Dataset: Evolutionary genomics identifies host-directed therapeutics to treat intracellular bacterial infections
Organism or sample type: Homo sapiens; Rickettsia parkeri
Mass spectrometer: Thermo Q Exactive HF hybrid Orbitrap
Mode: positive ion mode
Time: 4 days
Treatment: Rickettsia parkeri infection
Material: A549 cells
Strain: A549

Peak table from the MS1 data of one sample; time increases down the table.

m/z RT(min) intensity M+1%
774.543 5.40 5.0e7 50
1486.158 5.41 2.6e7 91
1552.169 5.41 1.3e7 91
768.590 5.42 7.0e8 49
810.601 5.42 2.2e8 -
742.538 5.42 4.1e7 49
629.550 5.44 6.0e7 43
906.607 5.45 2.8e8 52
889.580 5.45 5.0e7 54
794.606 5.46 3.9e8 52
718.575 5.48 2.1e9 45
1512.173 5.48 2.5e7 96
1436.142 5.49 9.8e7 89
1502.153 5.50 3.6e7 90
820.622 5.50 2.0e7 61
1462.158 5.50 3.9e7 99
706.574 5.50 2.0e7 49
674.513 5.52 5.6e7 43
1442.096 5.52 3.1e7 89
798.600 5.52 2.7e7 59
301.792 5.52 1.3e7 -
744.590 5.52 6.1e8 49
731.607 5.52 1.1e8 48
834.601 5.52 5.0e7 55
1528.169 5.52 2.0e7 97
1508.104 5.52 1.7e7 95
724.528 5.53 6.4e8 45
1448.048 5.53 4.9e7 88
1452.139 5.53 2.4e7 93
1518.148 5.54 2.0e7 114
1478.153 5.55 4.2e7 96
1458.090 5.55 7.6e7 90
836.616 5.55 3.2e7 47
734.570 5.56 1.8e9 46
1468.131 5.56 9.4e7 91
1544.163 5.57 2.1e7 80
1484.105 5.58 4.8e7 92
1504.168 5.58 2.4e7 83
1570.180 5.58 1.5e7 82
756.591 5.58 1.4e7 52
750.544 5.59 1.3e8 50
1494.147 5.59 1.2e8 101
770.605 5.59 7.8e7 49
730.575 5.60 1.4e7 43
1510.121 5.60 2.7e7 92
706.575 5.60 1.3e7 48
760.585 5.64 3.9e9 48
1520.163 5.64 4.0e8 93
1550.133 5.65 2.8e7 110
790.559 5.67 1.0e8 47
1546.178 5.69 1.8e8 96
700.528 5.70 3.2e7 47
810.600 5.71 1.3e8 53
786.601 5.72 3.0e9 50
1572.194 5.72 1.5e8 105
836.616 5.72 3.7e7 59
792.555 5.72 3.5e7 44
712.527 5.72 1.2e7 56
742.539 5.73 4.5e7 51
301.795 5.74 1.8e7 -
1528.132 5.74 1.5e7 97
1530.185 5.74 1.4e7 97
744.590 5.75 9.5e7 48
538.520 5.75 6.0e7 38
520.509 5.75 3.6e7 37
1556.199 5.76 1.9e7 93
1536.133 5.76 1.5e7 99
1555.159 5.77 1.4e7 -
692.522 5.78 2.2e7 38
862.632 5.78 1.2e7 -
750.544 5.79 1.1e8 48
748.585 5.79 7.3e7 46
818.607 5.79 2.4e7 62
908.622 5.79 2.1e7 52
1554.168 5.79 1.7e7 94
768.591 5.80 1.6e8 48
758.605 5.80 2.8e7 48
776.559 5.80 2.0e7 52
732.590 5.82 4.0e7 43
816.575 5.82 2.1e7 51
812.616 5.82 5.2e8 51
1504.141 5.83 3.0e7 101
794.605 5.84 8.5e7 56
726.543 5.84 6.5e7 50
1436.065 5.84 2.0e7 97
577.519 5.84 1.6e7 39
718.539 5.84 4.4e8 44
798.596 5.84 1.6e7 64
1530.166 5.84 1.6e7 99
774.601 5.85 1.6e8 51
738.543 5.86 1.6e7 47
718.574 5.86 4.4e8 44
1486.084 5.87 4.2e7 93
1554.146 5.87 1.7e7 98
820.621 5.88 4.2e7 55
768.554 5.89 7.5e8 48
1536.100 5.89 5.9e7 95
770.605 5.91 4.2e8 50
1539.153 5.91 1.3e7 -
627.535 5.91 1.2e7 40
1512.103 5.91 4.8e7 86
934.638 5.91 1.2e7 -
822.636 5.92 2.5e7 49
744.554 5.93 2.8e8 46
794.569 5.93 1.6e7 53
1515.185 5.93 1.5e7 -
1541.208 5.93 1.2e7 -
744.590 5.93 7.4e8 47
1488.144 5.93 2.8e7 96
301.795 5.93 1.4e7 -
537.536 5.94 1.5e7 -
796.621 5.95 1.9e8 49
1464.173 5.95 4.6e7 93
836.616 5.95 1.8e7 54
1514.179 5.95 1.4e7 -
1440.174 5.96 4.1e7 86
1490.189 5.96 3.4e7 92
720.590 5.97 1.4e9 45
794.606 5.97 1.1e8 52
1466.188 5.98 6.5e7 94
1532.198 5.98 1.3e7 -
301.790 5.99 1.3e7 -
776.558 6.00 6.0e7 55
1517.208 6.00 2.3e7 -
1559.217 6.00 1.3e7 -
680.480 6.02 7.8e7 52
764.574 6.02 4.2e7 49
750.558 6.02 4.0e7 56
1516.203 6.02 2.2e7 -
1558.214 6.02 1.4e7 -
746.606 6.03 2.7e9 47
726.543 6.03 3.0e8 44
1492.204 6.03 1.4e8 97
663.454 6.03 8.9e7 46
1472.143 6.03 4.4e7 95
1452.078 6.03 1.2e7 95
800.616 6.04 6.9e7 50
756.553 6.05 1.6e7 44
1498.158 6.06 2.1e7 97
784.621 6.07 2.2e7 -
1518.219 6.08 6.4e7 94
1542.221 6.09 1.9e7 96
1568.236 6.09 1.3e7 105
796.621 6.10 2.5e8 51
732.590 6.10 1.2e7 45
772.621 6.10 1.2e9 49
822.637 6.10 5.8e7 53
1544.234 6.10 3.7e7 88
782.606 6.12 1.3e7 52
1474.159 6.14 2.1e7 83
794.569 6.14 2.0e7 51
826.632 6.15 1.9e7 59
848.653 6.15 1.2e7 60
1404.080 6.15 2.0e7 92
702.544 6.16 4.3e8 45
732.554 6.16 2.7e7 -
734.606 6.17 5.5e7 48
812.616 6.17 3.4e8 53
838.632 6.18 8.8e7 51
1454.095 6.18 2.9e7 99
798.637 6.19 1.4e8 52
1515.155 6.19 1.7e7 -
752.559 6.20 4.3e8 48
785.654 6.20 8.7e7 49
759.639 6.20 4.7e7 35
864.648 6.20 2.0e7 55
1504.109 6.20 1.7e7 91
778.575 6.21 2.4e7 40
1514.152 6.21 2.0e7 -
762.601 6.23 7.5e8 47
728.559 6.23 1.4e8 46
770.569 6.23 5.3e7 47
1540.167 6.23 2.1e7 93
820.621 6.23 1.7e7 49
1524.188 6.23 1.6e7 96
1490.152 6.23 1.6e7 85
784.621 6.24 1.9e7 -
1550.210 6.25 4.4e7 98
758.606 6.25 3.3e7 46
1560.231 6.25 1.4e7 99
705.562 6.25 1.6e7 28
1516.165 6.26 1.8e7 102
811.669 6.28 1.4e8 52
788.685 6.28 1.4e7 45
818.591 6.29 1.2e7 -
1576.225 6.30 1.7e8 99
1542.178 6.30 1.2e7 78
788.617 6.30 3.1e9 50
301.789 6.30 1.4e7 -
1558.178 6.35 3.6e7 100
740.559 6.36 1.9e7 52
1540.131 6.37 2.4e7 86
796.584 6.37 2.2e7 48
770.570 6.37 3.5e8 50
584.525 6.38 3.7e7 43
1584.195 6.38 1.2e7 111
760.621 6.39 8.4e7 45
524.540 6.39 3.6e7 36
844.607 6.39 2.2e7 55
814.632 6.39 7.1e8 51
798.637 6.39 2.7e8 51
772.621 6.41 8.8e7 50
660.556 6.41 2.1e7 46
776.616 6.42 2.9e7 47
804.591 6.42 1.2e7 50
825.656 6.42 4.2e7 -
720.554 6.42 3.5e7 43
824.652 6.45 8.2e7 -
610.541 6.45 5.7e7 45
778.575 6.45 5.2e7 49
822.636 6.45 3.6e7 57
566.551 6.45 1.7e7 42
796.622 6.46 2.0e8 53
811.669 6.46 2.0e8 54
840.648 6.46 1.5e8 56
786.638 6.46 3.3e7 49
785.654 6.48 3.7e7 -
746.570 6.49 7.0e8 47
803.635 6.49 2.5e7 28
605.550 6.49 2.1e7 40
716.559 6.49 1.3e7 41
1492.131 6.50 6.7e7 93
1500.137 6.50 2.0e7 92
754.575 6.50 1.1e8 49
799.670 6.52 1.4e8 55
831.695 6.53 1.5e7 52
746.605 6.54 8.2e7 51
848.653 6.55 1.6e7 52
798.637 6.56 2.3e8 47
866.663 6.56 3.3e7 56
822.600 6.57 1.4e7 54
636.556 6.57 1.9e7 43
1544.237 6.59 2.0e7 106
772.622 6.60 7.2e8 49
802.632 6.60 5.0e7 -
1520.236 6.61 2.8e7 97
748.622 6.63 7.3e8 47
828.648 6.64 2.3e7 -
1523.254 6.64 1.8e7 -
1496.236 6.64 1.6e7 102
799.671 6.65 1.9e7 -
780.590 6.66 3.1e7 50
803.665 6.66 2.9e7 54
754.575 6.69 2.0e8 49
565.567 6.69 4.5e7 42
1528.205 6.69 1.6e7 102
666.687 6.69 1.4e7 60
652.672 6.69 1.3e7 49
774.637 6.71 9.9e8 50
1548.267 6.71 2.8e7 98
796.619 6.74 1.8e7 51
824.653 6.75 3.9e7 48
850.669 6.75 2.2e7 57
892.679 6.75 1.9e7 62
829.681 6.76 3.6e7 49
644.562 6.76 6.8e7 46
627.535 6.77 2.2e7 41
662.572 6.77 1.3e7 48
670.577 6.79 1.5e7 50
800.653 6.80 2.7e8 53
730.575 6.81 1.4e8 48
835.666 6.81 1.4e7 54
1543.252 6.83 2.0e7 97
798.601 6.83 2.0e7 49
813.685 6.86 1.7e9 52
787.669 6.89 4.3e8 50
790.632 6.89 4.0e7 49
636.556 6.91 1.5e7 43
846.622 6.92 2.3e7 49
548.504 6.93 1.4e8 38
475.415 6.93 1.5e7 35
839.700 6.94 6.5e7 55
756.590 6.94 3.8e7 46
732.586 6.94 1.7e7 46
829.679 6.94 1.7e7 54
872.638 6.94 1.7e7 -
816.648 6.95 2.5e8 49
824.653 6.95 2.4e7 55
842.663 6.98 2.2e8 53
892.679 6.99 1.3e7 62
868.679 7.00 8.0e7 56
788.652 7.00 1.6e7 55
817.683 7.00 1.2e7 72
646.577 7.01 2.2e7 48
586.541 7.01 1.6e7 39
612.557 7.04 1.8e8 43
577.519 7.04 1.5e7 42
617.512 7.05 3.6e7 44
662.572 7.05 2.0e8 48
826.671 7.05 5.6e7 49
667.527 7.05 2.5e7 47
313.273 7.05 1.2e7 -
339.289 7.06 2.5e7 25
815.700 7.08 1.2e8 51
638.572 7.08 1.1e8 46
643.527 7.09 2.4e7 45
810.682 7.13 4.8e7 53
789.685 7.13 4.4e7 50
774.601 7.14 1.6e7 48
782.606 7.17 3.2e7 50
784.667 7.17 1.9e7 51
894.695 7.17 1.8e7 58
827.702 7.17 7.5e7 54
850.632 7.19 1.4e7 55
800.617 7.20 2.6e7 -
801.686 7.20 2.0e8 52
852.684 7.20 1.4e7 -
800.654 7.22 5.3e7 -
646.614 7.22 3.7e7 51
826.670 7.23 3.4e7 -
827.670 7.26 1.2e7 -
776.653 7.30 4.8e7 48
831.695 7.32 1.0e8 54
802.669 7.33 1.9e8 -
814.677 7.33 2.7e7 -
803.672 7.35 9.9e7 29
828.683 7.35 5.3e7 53
646.614 7.38 1.8e7 45
593.598 7.38 1.4e7 40
664.588 7.38 3.8e7 47
669.543 7.39 1.5e7 46
822.674 7.41 2.5e7 54
672.593 7.45 1.4e7 49
758.606 7.46 2.6e7 51
841.716 7.49 1.9e8 55
844.679 7.52 9.1e7 53
815.700 7.54 1.4e9 53
837.682 7.56 3.0e7 55
870.695 7.57 2.0e8 55
664.588 7.58 1.3e8 44
896.710 7.59 7.0e7 59
669.543 7.59 1.9e7 46
920.711 7.59 1.3e7 51
664.623 7.59 2.0e7 49
555.535 7.60 1.9e7 36
582.554 7.61 1.3e7 24
577.517 7.61 1.2e7 35
828.692 7.63 2.0e8 55
810.681 7.63 3.6e7 53
581.551 7.64 3.0e7 -
603.532 7.64 1.7e7 42
850.674 7.64 1.6e7 54
598.577 7.64 1.4e7 -
640.588 7.70 2.6e7 46
645.543 7.70 1.8e7 44
666.604 7.75 2.2e7 46
648.629 7.78 1.6e8 47
817.716 7.78 3.5e7 52
670.611 7.78 2.5e7 50
828.648 7.78 1.5e7 52
735.734 7.78 1.4e7 56
749.750 7.78 1.2e7 50
630.619 7.78 4.5e7 45
812.698 7.80 6.7e7 54
622.614 7.83 3.7e7 45
632.634 7.83 3.5e7 44
834.680 7.83 1.5e7 56
604.603 7.83 1.3e7 46
829.719 7.86 3.3e7 52
854.701 7.86 1.3e7 57
830.700 7.97 2.0e7 52
872.711 8.13 3.8e7 56
636.629 8.13 1.9e7 46
648.629 8.15 2.0e7 49
666.640 8.15 4.2e7 46
688.622 8.15 1.3e7 48
898.726 8.16 6.2e7 58
843.732 8.16 3.2e7 55
846.695 8.16 1.2e7 56
635.653 8.39 1.3e7 -
676.660 8.41 2.3e7 51
830.664 8.41 1.3e7 52
650.645 8.44 1.3e8 47
632.634 8.45 4.0e7 46
672.627 8.45 3.4e7 48
751.765 8.45 1.6e7 55
737.749 8.45 1.4e7 57
634.650 8.46 3.1e7 -
900.742 8.78 1.6e7 60
636.666 8.99 2.9e7 47
1364.960 9.18 2.1e7 83
764.676 9.20 2.1e7 53
1390.976 9.21 9.9e7 84
790.692 9.25 3.2e7 56
1416.990 9.31 6.7e7 88
1443.006 9.38 2.7e7 91
866.723 9.40 3.1e7 60
893.742 9.44 2.5e7 -
816.708 9.44 2.0e7 55
892.739 9.47 4.1e7 -
885.672 9.52 1.2e7 70
908.749 9.53 1.7e7 67
964.811 9.53 1.6e7 77
880.718 9.54 3.9e8 66
863.691 9.54 4.2e7 68
950.796 9.55 2.0e7 74
1392.991 9.57 3.9e7 85
842.723 9.59 2.9e7 58
918.754 9.59 2.6e7 67
1419.006 9.62 1.9e8 87
